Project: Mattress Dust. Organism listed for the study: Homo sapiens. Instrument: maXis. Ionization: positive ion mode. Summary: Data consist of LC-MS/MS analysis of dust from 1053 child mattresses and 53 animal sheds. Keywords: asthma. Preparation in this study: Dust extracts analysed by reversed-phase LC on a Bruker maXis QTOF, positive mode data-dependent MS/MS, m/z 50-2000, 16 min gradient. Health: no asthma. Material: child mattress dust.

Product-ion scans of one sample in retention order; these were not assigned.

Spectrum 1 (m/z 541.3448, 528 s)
133.0871 = 6, 144.0762 = 8, 166.0887 = 6
177.1133 = 11, 333.1821 = 6, 525.2921 = 6
541.3438 = 100

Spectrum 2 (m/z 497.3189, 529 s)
133.0863 = 7, 144.0757 = 5, 166.0867 = 4
177.1114 = 5, 188.1048 = 3, 199.0917 = 3
221.1391 = 3, 289.1639 = 2, 333.1883 = 5
375.1984 = 2, 377.2126 = 6, 413.2861 = 3
419.2210 = 3, 479.2448 = 2, 481.2543 = 3
494.8113 = 3, 497.3173 = 100

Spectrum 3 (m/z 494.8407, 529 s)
102.0658 = 18, 124.0821 = 16, 133.0866 = 100
144.0758 = 24, 166.0886 = 22, 177.1095 = 72
188.1021 = 17, 221.1348 = 15, 289.1606 = 42
331.1670 = 14, 333.1857 = 52, 334.1957 = 20
375.1963 = 14, 377.2126 = 32, 419.2240 = 20
421.2437 = 30, 427.2068 = 20, 463.2552 = 15
493.3018 = 17

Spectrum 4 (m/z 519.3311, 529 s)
133.0863 = 7, 160.9764 = 5, 162.9874 = 7
177.1115 = 5, 221.1450 = 4, 282.2792 = 13
333.1881 = 9, 359.2135 = 6, 360.2074 = 5
375.2170 = 5, 377.2158 = 6, 517.3694 = 19
519.3311 = 100

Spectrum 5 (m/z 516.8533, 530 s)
133.0853 = 86, 166.0873 = 55, 177.1101 = 65
221.1368 = 64, 282.2748 = 94, 289.1647 = 87
377.2128 = 100

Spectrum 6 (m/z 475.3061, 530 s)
102.0679 = 5, 133.0869 = 11, 177.1102 = 15
282.2755 = 9, 289.1577 = 6, 333.1859 = 8
334.1900 = 4, 399.2644 = 5, 419.2235 = 4
421.2371 = 5, 472.8027 = 6, 473.3444 = 44
475.3047 = 100

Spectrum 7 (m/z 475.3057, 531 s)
133.0860 = 7, 144.0769 = 7, 166.0868 = 3
177.1116 = 2, 178.1140 = 3, 221.1358 = 4
282.2763 = 5, 283.2769 = 4, 289.1602 = 6
333.1878 = 5, 377.2117 = 4, 385.2647 = 3
413.2879 = 3, 419.2293 = 3, 472.2943 = 3
473.3415 = 19, 475.3051 = 100

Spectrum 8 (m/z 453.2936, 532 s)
133.0870 = 6, 144.0741 = 6, 437.2343 = 9
450.2768 = 8, 450.7859 = 7, 453.2928 = 100

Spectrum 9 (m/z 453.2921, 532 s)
133.0839 = 8, 166.0896 = 4, 177.1133 = 5
277.0931 = 4, 333.1895 = 4, 450.2859 = 7
450.7833 = 4, 451.2854 = 4, 453.2914 = 100

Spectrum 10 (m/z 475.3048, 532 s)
131.0719 = 6, 133.0854 = 13, 144.0778 = 10
177.1097 = 6, 282.2782 = 6, 333.1899 = 5
377.2232 = 6, 472.2919 = 5, 473.2740 = 5
473.3425 = 18, 475.3039 = 100

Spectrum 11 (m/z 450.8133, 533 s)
133.0869 = 100, 177.1114 = 51, 333.1827 = 47
369.2916 = 59, 377.2181 = 31, 419.2301 = 32
437.2306 = 32

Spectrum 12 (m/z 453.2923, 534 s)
177.1129 = 9, 333.1794 = 10, 450.2910 = 7
453.2909 = 100
